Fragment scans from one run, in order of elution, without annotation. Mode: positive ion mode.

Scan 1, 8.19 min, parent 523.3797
123.028 333
143.050 272
155.034 348
169.095 340
178.014 371
184.890 522
226.945 379
252.874 280
252.962 333
283.258 394
302.043 272
330.135 325
332.791 272
338.259 401
369.207 681
377.330 288
379.308 325
437.219 379
450.348 295
453.936 310
463.202 280
481.276 613
481.298 620
482.338 288
484.302 288
504.292 288
521.339 333
523.379 999

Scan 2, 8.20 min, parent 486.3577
108.079 64
129.990 52
145.049 59
147.111 61
164.038 56
186.095 52
199.012 65
200.805 56
215.078 55
218.769 56
244.809 55
262.105 291
262.980 59
263.108 76
265.063 56
267.115 71
269.142 60
271.902 55
297.914 63
374.230 779
375.234 277
376.231 57
392.389 65
463.014 56
467.264 55
480.722 68
483.409 74
486.355 999

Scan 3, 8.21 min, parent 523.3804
129.992 183
141.043 174
168.862 251
178.980 319
182.176 227
182.843 236
184.891 367
252.871 372
253.080 227
270.301 227
270.882 227
282.937 179
339.172 227
356.201 232
384.162 183
385.184 188
390.299 193
437.250 198
441.318 188
443.335 183
453.335 256
477.298 246
481.279 391
481.495 265
482.299 208
483.370 179
495.474 246
523.378 999

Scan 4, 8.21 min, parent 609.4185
132.995 74
146.843 82
149.144 74
169.046 78
170.938 78
184.892 79
197.077 74
203.107 79
229.839 78
236.739 89
255.234 78
265.151 79
273.045 91
283.262 118
299.072 79
311.300 74
311.363 79
322.175 84
389.909 74
405.876 76
441.255 74
521.788 84
585.344 84
606.399 86
606.439 116
607.346 89
607.400 144
609.416 999

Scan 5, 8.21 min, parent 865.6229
133.968 89
155.180 142
158.964 165
222.150 109
226.955 225
227.954 102
265.994 113
315.104 93
321.860 105
354.258 100
357.163 89
410.783 96
435.284 89
438.971 93
445.899 93
507.839 89
511.177 98
519.304 96
535.351 91
564.443 118
586.076 89
695.105 96
701.374 93
861.570 162
862.664 91
862.956 105
863.593 118
865.620 999

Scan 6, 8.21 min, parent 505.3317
109.028 113
139.039 125
175.034 119
181.047 100
184.891 147
189.038 160
203.107 102
226.951 130
243.167 147
250.178 119
265.057 102
271.157 130
294.072 113
296.983 113
307.271 111
321.125 113
322.103 169
333.195 100
339.216 102
345.129 152
347.169 119
383.129 102
387.320 122
503.252 100
503.309 149
503.356 141
503.440 122
505.328 999

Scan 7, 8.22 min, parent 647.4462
168.940 280
182.111 274
193.121 305
214.122 292
241.172 323
242.956 286
252.871 457
265.131 268
281.140 390
297.196 262
303.155 268
310.304 286
317.955 329
368.357 262
477.281 329
486.356 378
488.327 299
492.342 323
494.358 262
532.314 292
535.323 779
536.512 439
562.388 274
583.395 274
627.083 292
643.426 390
645.492 414
647.449 999

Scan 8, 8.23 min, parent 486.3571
123.096 157
142.934 145
143.088 138
158.962 138
175.050 164
180.819 164
200.123 119
209.056 157
229.130 168
236.042 134
245.130 142
262.114 294
284.795 183
287.147 138
302.871 119
305.105 119
306.292 142
361.203 149
374.223 432
374.274 242
375.233 268
416.145 145
453.013 164
468.375 153
484.263 190
484.378 116
484.443 123
486.352 999

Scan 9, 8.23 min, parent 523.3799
129.978 672
141.981 711
168.987 634
172.971 692
184.894 999
227.194 576
242.848 480
252.868 634
298.357 692
310.111 749
330.143 634
344.959 749
354.097 807
355.120 615
385.185 788
386.177 711
394.652 768
429.408 576
478.312 634
481.316 768
481.381 692
509.258 788
514.179 960
515.872 845
516.451 519
516.659 788
521.320 711
521.752 768

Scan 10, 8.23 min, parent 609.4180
122.096 76
139.034 76
156.993 81
179.982 74
215.119 85
217.112 97
217.135 156
218.119 81
227.080 92
233.130 81
245.120 97
269.002 85
282.314 81
283.256 154
323.147 81
336.177 83
336.202 76
344.800 76
356.059 80
482.985 88
489.379 76
576.369 81
605.421 78
606.419 150
607.377 80
607.424 95
607.581 76
609.412 999

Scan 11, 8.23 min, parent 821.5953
150.095 77
169.088 75
226.954 94
235.055 59
265.953 56
291.888 64
296.984 54
346.980 59
362.934 72
404.835 58
423.215 64
431.154 64
464.948 77
477.168 54
487.299 61
488.825 65
499.910 65
564.803 58
569.619 67
593.379 80
658.390 85
663.425 67
678.442 94
704.853 59
758.512 59
779.564 54
818.582 55
821.598 999

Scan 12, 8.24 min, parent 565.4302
152.942 241
158.014 158
168.948 175
184.893 320
190.841 149
219.105 188
235.131 158
236.161 166
261.202 158
264.720 280
281.290 166
282.284 197
298.350 223
304.702 158
310.309 333
346.680 175
352.803 171
398.159 197
415.244 206
434.102 206
447.300 202
459.322 162
481.224 180
548.560 158
563.383 999
563.524 188
563.852 184
565.422 868

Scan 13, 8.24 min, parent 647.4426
107.964 657
181.090 602
189.135 643
191.146 616
193.049 684
207.135 602
211.061 999
232.186 602
235.129 972
237.141 643
240.904 698
241.952 616
242.954 670
264.079 629
267.079 616
281.145 684
319.113 616
327.026 643
409.147 657
415.277 602
475.312 903
503.021 766
538.528 739
567.355 629
582.406 698
589.497 670
607.650 712
645.484 712

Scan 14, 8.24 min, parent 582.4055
97.102 65
111.008 65
136.119 70
158.965 73
175.955 92
184.802 87
185.062 75
237.975 75
241.909 65
243.946 64
249.116 62
259.067 76
269.178 78
341.235 62
347.173 81
392.299 64
434.288 85
445.303 62
454.128 67
467.260 79
469.236 70
526.030 67
547.326 76
562.082 81
563.375 92
567.412 65
579.380 82
582.405 999

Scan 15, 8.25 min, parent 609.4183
107.969 90
129.065 65
135.003 100
146.065 62
148.105 65
149.095 103
170.941 96
196.053 63
217.122 95
218.128 63
230.160 67
234.143 67
242.963 121
255.232 96
283.267 212
288.157 62
309.089 65
322.166 87
336.184 93
369.194 108
573.273 63
576.886 79
593.733 84
606.428 117
606.899 130
607.413 65
607.450 75
609.417 999

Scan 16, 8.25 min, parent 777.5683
129.985 78
134.099 78
134.997 55
149.020 55
149.129 68
158.956 56
192.176 59
200.955 51
217.000 54
226.961 59
243.947 55
244.171 61
249.075 52
335.214 73
371.170 74
420.228 72
449.783 55
551.279 56
565.423 51
664.416 54
705.957 55
708.164 54
709.409 54
743.454 54
757.389 59
775.372 54
775.521 179
777.574 999

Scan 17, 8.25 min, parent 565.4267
138.952 151
147.116 116
173.073 145
185.888 142
193.143 145
200.867 135
220.938 151
226.948 226
240.957 229
252.871 145
282.290 177
285.268 129
310.031 132
310.303 151
393.214 116
397.234 129
410.153 135
433.318 174
445.299 116
450.298 119
487.290 119
556.382 119
562.396 229
562.868 142
563.182 190
563.375 999
563.508 210
565.419 412

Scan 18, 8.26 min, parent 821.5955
107.965 135
128.952 106
145.967 103
158.957 140
184.888 106
225.254 117
226.954 109
234.143 106
242.925 111
253.061 122
323.659 103
333.962 106
338.333 140
350.817 111
354.858 103
368.866 111
383.141 135
417.311 114
418.976 119
441.163 125
464.369 117
482.915 109
486.332 106
668.891 122
755.539 111
785.938 127
817.549 125
821.592 999

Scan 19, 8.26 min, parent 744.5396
123.119 204
157.120 192
187.079 284
189.093 273
205.087 323
215.838 196
233.082 350
251.091 999
252.092 307
252.886 200
269.103 607
290.147 219
308.149 334
311.111 315
320.223 196
348.144 377
359.217 200
408.153 207
436.298 215
458.247 200
515.341 258
572.379 250
635.387 507
684.492 280
684.550 258
687.486 296
689.477 211
744.546 669

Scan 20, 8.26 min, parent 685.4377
107.967 141
136.177 145
153.055 141
158.966 161
163.114 227
175.035 148
215.128 141
226.047 158
226.950 260
228.092 161
237.110 161
243.161 135
271.170 158
298.278 138
341.025 138
361.014 141
398.349 145
429.074 138
430.126 177
477.370 187
531.609 148
596.831 148
660.476 138
667.162 181
681.431 171
682.459 164
683.481 155
685.436 999

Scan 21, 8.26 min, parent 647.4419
130.153 410
165.087 356
179.100 372
184.897 356
185.905 325
194.127 364
211.064 736
211.089 333
235.135 488
240.981 395
283.268 387
314.981 410
326.152 333
329.236 318
363.178 550
380.216 310
423.232 341
475.307 364
535.322 550
537.342 356
548.873 511
582.766 318
587.429 410
605.343 356
645.245 527
645.476 534
647.439 999
647.448 713

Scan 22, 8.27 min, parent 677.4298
97.065 175
114.094 182
126.915 189
145.960 162
173.076 165
181.041 169
195.098 169
207.100 260
209.088 209
216.072 246
238.076 179
251.100 172
261.063 182
320.872 175
324.149 179
338.344 297
403.226 169
457.345 172
507.286 199
508.284 206
539.393 189
565.323 182
617.397 452
619.447 192
674.089 162
674.455 324
675.456 203
677.431 999

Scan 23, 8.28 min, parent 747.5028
120.013 107
159.080 164
223.095 160
233.083 229
251.093 364
269.102 200
270.111 160
277.151 211
278.156 164
403.212 115
413.269 180
420.301 115
516.336 126
520.278 111
575.355 116
582.203 111
685.482 126
685.526 118
686.483 156
687.477 116
688.481 129
693.349 302
709.380 999
710.377 255
711.379 331
744.545 322
745.531 404
747.500 750

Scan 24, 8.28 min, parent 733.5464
129.980 42
158.961 45
191.107 41
197.966 50
216.922 51
226.950 66
243.944 48
294.147 37
343.138 47
350.190 39
362.922 44
396.912 51
447.721 48
469.490 35
471.459 47
517.075 46
538.399 37
550.347 39
563.358 38
574.016 43
575.466 50
575.886 53
583.419 35
583.991 38
605.360 40
730.927 36
731.536 56
733.539 999

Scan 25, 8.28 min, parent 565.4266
121.067 146
122.096 146
154.007 186
158.965 194
169.945 182
193.046 201
211.060 158
226.941 190
232.171 182
262.142 154
267.268 154
282.289 209
285.776 190
310.312 213
317.781 162
329.243 174
360.220 162
460.311 154
489.264 166
489.300 288
497.318 162
504.328 174
513.154 154
521.334 162
562.325 166
563.380 999
563.453 296
565.429 663

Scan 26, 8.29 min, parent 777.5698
129.985 190
149.085 87
158.972 89
162.913 85
189.022 108
221.092 112
231.093 110
265.063 87
275.170 85
335.214 104
345.173 93
362.032 104
420.884 106
438.108 83
439.346 102
523.390 87
622.183 97
645.386 104
664.419 121
691.406 110
718.470 85
719.447 83
733.006 110
745.473 85
756.874 91
775.539 195
775.832 87
777.571 999

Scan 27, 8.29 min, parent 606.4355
110.099 192
143.016 192
189.131 277
202.903 161
217.124 161
218.122 157
221.124 195
224.055 212
235.131 215
240.166 185
243.884 164
258.151 421
276.160 612
277.168 154
281.105 308
282.273 150
332.820 161
364.255 195
365.237 215
371.164 332
494.302 318
495.319 229
511.056 154
529.422 175
545.318 181
576.904 161
603.403 181
606.429 999

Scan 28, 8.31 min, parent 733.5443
166.093 91
184.880 78
185.010 118
213.110 116
219.989 93
226.957 182
249.087 83
255.937 95
273.206 111
279.113 80
294.123 83
294.891 97
322.327 85
330.866 76
393.083 89
396.052 76
428.192 97
471.329 93
520.230 85
551.365 76
559.413 87
574.817 78
671.600 89
729.604 76
730.563 76
731.490 136
731.985 107
733.543 999

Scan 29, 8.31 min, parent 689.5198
120.988 51
129.996 61
217.109 65
221.971 65
230.134 61
233.157 51
259.134 52
262.032 51
266.959 52
290.224 53
294.229 51
309.263 50
324.963 50
335.141 51
341.319 52
391.180 51
451.269 53
491.327 70
524.984 52
579.332 52
604.841 51
605.400 51
632.461 52
665.887 55
686.439 240
687.438 154
687.481 89
689.518 999

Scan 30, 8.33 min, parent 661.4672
125.083 97
151.077 93
174.998 100
179.070 136
188.123 99
194.135 95
207.063 149
223.146 124
225.070 140
353.207 129
377.183 108
381.281 224
419.224 127
437.219 133
465.333 269
488.305 106
541.104 118
549.341 448
550.348 163
577.463 122
592.395 113
599.435 152
601.476 158
602.453 102
607.404 113
659.289 113
659.456 255
661.467 999

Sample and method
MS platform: maXis
Study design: Spectral library of NIH Natural Product Library compounds, each acquired as a single pure compound at 10 µM in methanol by LC-MS/MS. There is no biological comparison; the runs serve as reference spectra.
This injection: material: natural product library compound MLS001047529; run type: standard; method: Bruker maXis qTOF, positive ESI, C18 reversed phase LC-MS/MS
Title: NIH Natural Products Library
